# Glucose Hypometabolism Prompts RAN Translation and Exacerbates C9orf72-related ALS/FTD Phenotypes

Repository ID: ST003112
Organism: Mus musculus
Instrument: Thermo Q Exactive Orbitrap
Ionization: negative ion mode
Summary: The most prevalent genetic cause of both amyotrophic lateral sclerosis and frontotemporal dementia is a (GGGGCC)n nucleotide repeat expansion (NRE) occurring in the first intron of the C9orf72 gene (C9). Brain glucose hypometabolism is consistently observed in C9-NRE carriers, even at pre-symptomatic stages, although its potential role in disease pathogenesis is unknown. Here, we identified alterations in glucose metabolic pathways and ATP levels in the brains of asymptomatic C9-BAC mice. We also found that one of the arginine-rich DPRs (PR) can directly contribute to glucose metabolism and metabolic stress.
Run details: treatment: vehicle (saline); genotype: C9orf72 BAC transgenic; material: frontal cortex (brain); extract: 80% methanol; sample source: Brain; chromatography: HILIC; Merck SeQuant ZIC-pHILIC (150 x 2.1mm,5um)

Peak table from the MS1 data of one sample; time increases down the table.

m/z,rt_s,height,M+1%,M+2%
390.981,737,3.4e4,-,-
324.945,737,3.2e4,-,-
128.030,737,2.9e4,-,-
133.052,737,2.7e4,-,-
185.057,737,2.6e4,-,-
173.046,737,2.5e4,-,-
366.067,738,2.2e5,-,-
618.085,738,1.0e5,25,-
216.013,738,7.6e4,-,-
369.022,738,5.6e4,-,-
101.061,738,5.1e4,-,-
364.052,738,3.5e4,-,-
203.067,738,3.4e4,-,-
132.982,738,3.3e4,-,-
152.072,738,3.1e4,-,-
115.051,738,2.9e4,-,-
128.039,738,2.7e4,-,-
204.052,738,2.5e4,-,-
231.027,739,1.7e5,-,-
98.025,739,1.5e5,-,-
157.050,739,7.9e4,-,-
156.066,739,6.5e4,-,-
695.086,739,4.5e4,-,-
308.072,739,3.9e4,-,-
600.086,739,3.3e4,-,-
150.020,739,3.2e4,-,-
165.030,739,2.6e4,-,-
103.004,739,2.4e4,-,-
130.059,739,2.4e4,-,-
139.999,739,2.3e4,-,-
404.060,741,3.5e5,-,-
247.039,741,1.1e5,-,-
294.000,741,6.4e4,-,-
459.032,741,6.3e4,-,-
399.010,741,5.9e4,-,-
577.059,741,3.9e4,-,-
349.026,741,3.6e4,-,-
166.014,741,3.0e4,-,-
126.056,741,2.9e4,-,-
186.040,741,2.8e4,-,-
192.067,741,2.7e4,-,-
139.040,741,2.6e4,-,-
236.023,741,2.6e4,-,-
171.078,741,2.5e4,-,-
266.968,742,3.3e5,-,-
307.007,742,2.5e5,7,-
122.025,742,2.0e5,-,-
202.036,742,1.1e5,-,-
253.050,742,9.0e4,-,-
159.030,742,7.1e4,-,-
364.944,742,5.6e4,-,-
165.040,742,5.6e4,-,-
125.899,742,3.4e4,-,-
169.062,742,3.3e4,-,-
87.045,742,2.3e4,-,-
237.989,743,1.9e5,-,-
96.965,743,1.3e5,-,-
542.994,743,1.3e5,-,-
523.999,743,1.3e5,-,-
329.004,743,4.7e4,-,-
155.035,743,3.7e4,-,-
543.030,743,3.5e4,-,-
151.026,743,3.3e4,-,-
168.067,743,2.9e4,-,-
369.994,744,2.1e5,-,-
145.051,744,1.3e5,-,-
98.967,744,8.8e4,-,-
187.001,744,8.6e4,-,-
175.947,744,7.1e4,-,-
640.971,744,5.2e4,-,-
254.034,744,4.3e4,-,-
149.024,744,3.7e4,-,-
644.865,744,3.5e4,-,-
226.019,744,3.0e4,-,-
268.983,744,2.8e4,-,-
96.944,746,2.8e5,-,-
510.859,746,1.5e5,-,-
140.977,746,1.4e5,-,-
513.823,746,9.7e4,-,-
322.000,746,8.0e4,-,-
308.058,746,7.6e4,-,-
185.082,746,6.3e4,-,-
96.839,746,6.2e4,-,-
96.959,746,6.1e4,-,-
78.956,746,4.5e4,-,-
194.574,746,4.2e4,-,-
139.051,746,3.7e4,-,-
386.973,746,3.7e4,-,-
129.092,746,3.6e4,-,-
97.101,746,3.6e4,-,-
195.322,746,2.5e4,-,-
424.966,747,3.3e5,8,-
96.994,747,2.5e5,-,-
586.854,747,2.2e5,-,-
134.943,747,2.0e5,-,-
158.925,747,1.9e5,-,-
394.846,747,7.5e4,-,-
138.980,747,6.5e4,-,-
782.808,747,6.4e4,-,-
316.868,747,6.2e4,-,-
